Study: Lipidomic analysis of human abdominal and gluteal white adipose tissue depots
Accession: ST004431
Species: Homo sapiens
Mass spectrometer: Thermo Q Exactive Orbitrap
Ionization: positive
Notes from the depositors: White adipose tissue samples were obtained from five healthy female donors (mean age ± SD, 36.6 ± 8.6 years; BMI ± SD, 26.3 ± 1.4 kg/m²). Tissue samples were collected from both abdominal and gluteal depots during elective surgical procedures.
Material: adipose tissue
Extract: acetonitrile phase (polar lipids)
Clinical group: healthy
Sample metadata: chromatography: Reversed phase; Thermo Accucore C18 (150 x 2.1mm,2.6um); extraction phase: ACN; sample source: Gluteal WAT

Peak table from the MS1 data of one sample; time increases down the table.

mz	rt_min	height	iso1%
475.3108	31.82	9.4e4	-
549.4885	31.82	9.1e4	-
478.9282	31.82	8.6e4	-
672.5264	31.82	8.0e4	-
668.8764	31.82	7.8e4	-
349.0608	31.87	2.5e5	-
311.2574	31.87	1.4e5	-
367.2468	31.87	6.5e4	-
282.2797	31.87	6.1e4	-
601.4714	31.87	6.1e4	-
480.8417	31.91	2.9e5	-
309.2054	31.91	2.3e5	-
584.4743	31.91	1.8e5	-
285.2987	31.91	8.3e4	-
554.4633	31.91	8.0e4	-
324.2174	31.91	5.8e4	-
341.3056	31.95	2.2e5	-
453.3263	31.95	1.8e5	-
483.4097	31.95	1.4e5	-
570.4377	31.95	1.1e5	-
439.8728	31.95	1.1e5	-
325.2377	32.00	8.3e4	-
585.5296	32.00	7.1e4	-
356.2890	32.00	6.7e4	-
659.2886	32.04	2.0e5	-
252.1892	32.04	1.2e5	-
489.8770	32.04	1.2e5	-
293.1737	32.04	1.0e5	-
592.5425	32.04	1.0e5	-
450.8966	32.04	9.9e4	-
619.3533	32.04	9.5e4	-
711.8233	32.04	8.9e4	-
335.2567	32.04	7.6e4	-
437.3465	32.04	6.8e4	-
687.2034	32.04	6.2e4	-
504.3209	32.04	5.9e4	-
556.4429	32.09	2.6e5	-
391.1080	32.09	1.8e5	-
263.2375	32.09	1.3e5	-
532.9002	32.09	7.4e4	-
395.2780	32.09	7.1e4	-
326.2329	32.09	6.4e4	-
408.9177	32.09	6.0e4	-
1022.7447	32.13	8.8e4	-
295.2128	32.13	7.4e4	-
672.5266	32.13	7.3e4	-
286.9077	32.13	6.6e4	-
353.9015	32.13	6.6e4	-
688.5222	32.13	6.3e4	-
410.8572	32.18	5.5e5	-
548.8295	32.18	2.9e5	-
752.7919	32.18	1.8e5	-
377.3270	32.18	1.1e5	-
478.1794	32.18	8.7e4	-
724.6100	32.18	7.2e4	-
696.5788	32.18	6.7e4	-
354.8951	32.22	3.9e5	-
616.8169	32.22	2.3e5	-
641.8389	32.22	2.2e5	-
284.9939	32.22	1.6e5	-
633.8073	32.22	8.1e4	-
448.3510	32.22	7.0e4	-
446.3483	32.22	6.6e4	-
269.1369	32.22	6.2e4	-
559.5176	32.22	5.9e4	-
864.7660	32.27	4.0e5	53
892.7969	32.27	3.2e5	63
890.7820	32.27	3.0e5	52
866.7807	32.27	2.9e5	52
878.7438	32.27	2.7e5	-
906.7760	32.27	2.3e5	57
904.7618	32.27	2.2e5	59
888.7670	32.27	1.7e5	-
836.7348	32.27	1.6e5	-
838.7501	32.27	1.6e5	67
455.3144	32.27	1.6e5	-
908.7912	32.27	1.3e5	-
876.7377	32.27	1.2e5	-
820.7402	32.27	1.2e5	-
518.8844	32.27	8.9e4	-
853.7308	32.27	7.9e4	-
659.5145	32.27	6.8e4	-
422.8826	32.31	5.7e5	-
385.1549	32.31	1.7e5	-
335.2212	32.31	8.2e4	-
263.1647	32.31	7.3e4	-
329.1595	32.31	6.0e4	-
701.7949	32.31	5.8e4	-
336.2387	32.31	5.8e4	-
350.9878	32.36	2.2e5	-
818.7823	32.36	1.9e5	-
527.4358	32.36	1.4e5	-
333.3005	32.36	9.9e4	-
586.8717	32.36	8.0e4	-
356.3894	32.36	6.6e4	-
552.5080	32.36	6.4e4	-
558.8581	32.40	3.5e5	-
429.2619	32.40	1.7e5	-
352.9845	32.40	7.8e4	-
326.2332	32.40	7.3e4	-
726.6248	32.40	7.1e4	-
367.2466	32.40	6.8e4	-
353.2308	32.40	6.4e4	-
284.9107	32.44	2.3e5	-
709.8263	32.44	1.9e5	-
549.4884	32.44	7.3e4	-
699.5973	32.44	6.8e4	-
325.2003	32.44	6.5e4	-
271.1158	32.44	6.1e4	-
573.8514	32.49	2.4e5	-
399.2515	32.49	1.8e5	-
777.8139	32.49	1.5e5	-
845.8010	32.49	1.4e5	-
820.7796	32.49	1.3e5	-
913.7875	32.49	9.2e4	-
283.2269	32.49	8.7e4	-
373.2956	32.49	6.9e4	-
954.7572	32.53	1.1e5	-
828.8111	32.58	6.1e5	-
583.8803	32.58	5.5e5	-
259.1330	32.58	5.3e5	-
379.9173	32.58	5.1e5	-
651.8679	32.58	4.7e5	-
490.8704	32.58	4.4e5	-
896.7982	32.58	4.3e5	-
964.7855	32.58	4.0e5	-
299.1108	32.58	4.0e5	-
327.3821	32.58	3.5e5	-
332.3318	32.58	3.4e5	26
694.8335	32.58	3.0e5	-
340.3581	32.58	2.5e5	-
417.3462	32.58	2.5e5	-
348.9908	32.58	2.2e5	-
311.9297	32.58	2.1e5	-
830.8086	32.58	1.9e5	-
342.3737	32.58	1.7e5	-
966.7835	32.58	1.6e5	-
651.3363	32.58	1.5e5	-
258.1366	32.58	1.2e5	-
303.1583	32.58	9.4e4	-
623.3050	32.58	9.2e4	-
981.7742	32.58	6.9e4	-
1076.7965	32.62	6.0e5	-
451.2313	32.62	5.5e5	29
719.8552	32.62	4.9e5	-
365.1061	32.62	4.4e5	-
839.3415	32.62	4.2e5	-
805.3471	32.62	4.2e5	-
596.9003	32.62	4.2e5	-
528.9130	32.62	4.0e5	-
474.9411	32.62	4.0e5	-
351.0999	32.62	3.8e5	24
787.8425	32.62	3.8e5	-
907.3288	32.62	3.6e5	-
771.3536	32.62	3.6e5	-
343.2958	32.62	3.6e5	-
365.2778	32.62	3.6e5	-
664.8878	32.62	3.4e5	-
732.8752	32.62	3.4e5	-
799.8313	32.62	3.3e5	-
833.8253	32.62	3.1e5	-
765.8381	32.62	3.0e5	-
1032.7728	32.62	2.9e5	-
384.2082	32.62	2.9e5	-
855.8292	32.62	2.9e5	-
542.9287	32.62	2.8e5	-
731.8441	32.62	2.8e5	-
697.8504	32.62	2.6e5	-
923.8168	32.62	2.6e5	-
935.8068	32.62	2.5e5	-
304.1549	32.62	2.3e5	-
678.9035	32.62	2.1e5	-
610.9161	32.62	2.1e5	-
406.9535	32.62	2.0e5	-
1100.7601	32.62	2.0e5	-
746.8911	32.62	1.9e5	-
847.3336	32.62	1.9e5	-
868.8523	32.62	1.9e5	-
261.1108	32.62	1.8e5	-
991.8038	32.62	1.8e5	-
284.3317	32.62	1.8e5	-
479.2628	32.62	1.6e5	-
898.7962	32.62	1.6e5	-
294.2410	32.62	1.5e5	-
814.8783	32.62	1.5e5	-
271.1889	32.62	1.5e5	-
1168.7489	32.62	1.5e5	-
1034.7707	32.62	1.4e5	-
317.1155	32.62	1.1e5	-
315.1788	32.62	1.1e5	-
291.1953	32.62	1.1e5	-
457.2758	32.62	9.3e4	-
319.2251	32.62	8.8e4	-
710.6301	32.62	7.7e4	-
650.8513	32.67	5.7e5	-
718.8391	32.67	5.0e5	-
786.8260	32.67	3.8e5	-
854.8135	32.67	3.6e5	-
922.8013	32.67	3.0e5	-
310.9135	32.67	2.8e5	-
392.9375	32.67	2.8e5	-
812.8329	32.67	2.8e5	-
880.8215	32.67	2.7e5	-
800.8633	32.67	2.4e5	-
807.8230	32.67	2.4e5	-
255.9785	32.67	2.3e5	-
1058.7759	32.67	2.2e5	74
990.7871	32.67	2.1e5	-
875.8121	32.67	2.0e5	-
773.8295	32.67	2.0e5	-
257.1367	32.67	2.0e5	-
936.8410	32.67	1.6e5	-
459.9411	32.67	1.5e5	-
1126.7636	32.67	1.2e5	-
289.1783	32.67	1.0e5	-
257.1629	32.67	9.6e4	-
271.1533	32.67	8.1e4	-
640.8342	32.71	6.2e5	-
708.8215	32.71	5.6e5	-
776.8088	32.71	4.8e5	-
272.9451	32.71	4.2e5	-
844.7959	32.71	4.0e5	-
912.7834	32.71	2.6e5	-
340.9323	32.71	2.4e5	-
399.1789	32.71	2.1e5	-
544.8954	32.71	2.1e5	27
739.8356	32.71	1.8e5	-
257.1476	32.71	1.6e5	-
1116.7467	32.71	1.4e5	-
909.8035	32.71	1.4e5	-
520.8333	32.71	1.0e5	-
316.8700	32.71	9.9e4	-
255.2200	32.71	9.7e4	-
588.8207	32.71	8.7e4	-
1184.7330	32.71	7.7e4	-
439.1740	32.71	6.3e4	-
408.9204	32.76	3.2e5	-
680.8702	32.76	1.5e5	-
748.8580	32.76	1.2e5	-
476.9080	32.80	2.2e5	-
612.8828	32.80	1.8e5	-
816.8443	32.80	1.2e5	-
314.0981	32.80	9.9e4	-
292.1719	32.80	9.9e4	-
252.1603	32.80	7.9e4	-
918.7414	32.80	6.5e4	-
764.8347	32.80	4.5e4	-
310.1826	32.80	4.3e4	-
510.8159	32.84	1.9e5	-
578.8034	32.84	1.4e5	-
550.8526	32.84	1.4e5	-
618.8402	32.84	1.2e5	-
646.7900	32.84	1.1e5	-
714.7786	32.84	1.0e5	-
686.8274	32.84	8.6e4	-
782.7672	32.84	8.3e4	-
754.8135	32.84	8.1e4	-
252.1238	32.84	5.5e4	-
274.9427	32.84	5.2e4	-
611.7897	32.84	3.7e4	-
374.8402	32.89	2.4e5	-
442.8280	32.89	2.2e5	-
414.8774	32.89	1.6e5	-
482.8651	32.89	1.4e5	-
254.1394	32.89	1.2e5	-
560.8728	32.89	1.1e5	-
628.8604	32.89	7.4e4	-
516.7727	32.89	5.8e4	-
696.8475	32.89	5.6e4	-
647.0105	32.89	5.2e4	-
652.7482	32.89	5.0e4	-
647.2113	32.89	4.6e4	-
586.3761	32.89	4.1e4	-
255.0637	32.89	4.0e4	-
630.4017	32.89	3.8e4	-
638.4064	32.89	3.8e4	-
458.8022	32.89	3.5e4	-
656.0165	32.89	3.5e4	-
290.8674	32.89	3.4e4	-
285.1331	32.89	2.4e4	-
306.8525	32.94	3.7e5	-
284.8707	32.94	2.9e5	-
346.8894	32.94	1.8e5	-
278.9017	32.94	1.7e5	16
498.8424	32.94	1.5e5	-
492.8857	32.94	1.4e5	-
566.8300	32.94	1.2e5	-
426.8025	32.94	1.0e5	-
448.7845	32.94	8.0e4	-
634.8178	32.94	7.6e4	-
488.8218	32.94	7.1e4	-
556.8096	32.94	6.3e4	-
702.8050	32.94	6.1e4	-
640.7735	32.94	5.5e4	-
770.7932	32.94	5.5e4	-
593.7129	32.94	5.1e4	-
624.7964	32.94	5.0e4	-
638.2057	32.94	4.7e4	-
322.8265	32.94	4.6e4	-
708.7612	32.94	4.5e4	-
692.7838	32.94	4.3e4	-
700.0432	32.94	4.0e4	-
390.8142	32.94	4.0e4	-
691.0371	32.94	3.9e4	-
629.5997	32.94	3.7e4	-
673.4276	32.94	3.6e4	-
717.4533	32.94	3.3e4	-
690.8341	32.94	3.3e4	-
494.7773	32.94	2.8e4	-
596.8440	32.94	2.8e4	-
454.9133	32.94	2.8e4	-
503.3789	32.94	2.5e4	-
673.2262	32.94	2.5e4	-
404.8204	32.98	1.2e5	-
352.8460	32.98	1.1e5	-
504.7991	32.98	9.3e4	-
420.8343	32.98	8.9e4	-
572.7868	32.98	6.0e4	-
608.2209	32.98	5.3e4	-
600.8833	32.98	4.8e4	69
606.8670	32.98	4.6e4	-
655.8162	32.98	4.5e4	-
680.8111	32.98	4.3e4	-
623.2307	32.98	4.2e4	-
682.2320	32.98	3.8e4	-
528.8575	32.98	3.4e4	-
708.6475	32.98	3.3e4	-
300.8447	32.98	3.3e4	-
644.9092	32.98	3.2e4	-
708.8481	32.98	3.2e4	-
748.7986	32.98	3.2e4	-
446.8287	32.98	3.2e4	-
348.8863	32.98	3.2e4	-
618.7799	32.98	3.0e4	-
717.6534	32.98	2.9e4	-
522.9011	32.98	2.9e4	-
502.7907	32.98	2.8e4	-
571.6998	32.98	2.7e4	-
686.7668	32.98	2.7e4	-
726.4590	32.98	2.6e4	-
262.8887	33.03	2.1e5	-
436.8112	33.03	1.3e5	-
382.8382	33.03	1.2e5	-
470.8921	33.03	7.5e4	-
544.8362	33.03	6.6e4	-
538.8791	33.03	5.4e4	-
270.9718	33.03	4.9e4	-
612.8236	33.03	4.7e4	-
510.7554	33.03	4.4e4	-
664.8234	33.03	4.3e4	-
578.7435	33.03	4.1e4	-
682.4328	33.03	4.0e4	-
404.8078	33.03	3.7e4	-
524.7727	33.03	3.4e4	-
615.3913	33.03	3.0e4	102
386.9263	33.03	2.9e4	-
318.9391	33.03	2.7e4	-
440.8722	33.03	2.6e4	-
476.8485	33.07	8.3e4	-
330.8637	33.07	6.1e4	-
623.0634	33.07	5.3e4	-
630.5658	33.07	3.7e4	-
488.7736	33.07	3.3e4	-
562.7167	33.07	2.9e4	-
280.8989	33.07	2.9e4	-
593.3793	33.07	2.9e4	-
372.8846	33.07	2.2e4	-
402.9036	33.12	1.2e5	-
408.8609	33.12	8.6e4	-
482.8055	33.12	4.9e4	-
608.5552	33.12	3.2e4	-
540.7347	33.12	3.1e4	-
518.7525	33.12	3.0e4	-
442.7654	33.12	2.2e4	-
398.8028	33.16	5.9e4	-
414.8176	33.16	4.2e4	-
400.9300	33.16	3.8e4	-
593.5458	33.16	3.6e4	-
634.7570	33.16	3.3e4	-
376.8213	33.16	3.2e4	-
420.9015	33.16	3.1e4	-
384.7972	33.16	2.8e4	-
303.9031	33.16	2.4e4	-
572.4552	33.16	2.3e4	-
340.8735	33.16	2.2e4	-
334.9157	33.21	1.2e5	20
420.7846	33.21	7.3e4	-
498.7822	33.21	5.9e4	-
601.0507	33.21	4.4e4	-
637.5721	33.21	3.6e4	-
674.7919	33.21	3.3e4	-
458.8613	33.21	2.8e4	-
612.7613	33.21	2.6e4	-
522.8403	33.21	2.6e4	-
849.7763	33.21	2.5e4	-
360.8935	33.21	2.5e4	-
354.9376	33.21	2.4e4	-
680.5845	33.21	2.3e4	-
453.8013	33.21	2.2e4	-
381.8994	33.26	4.3e4	-
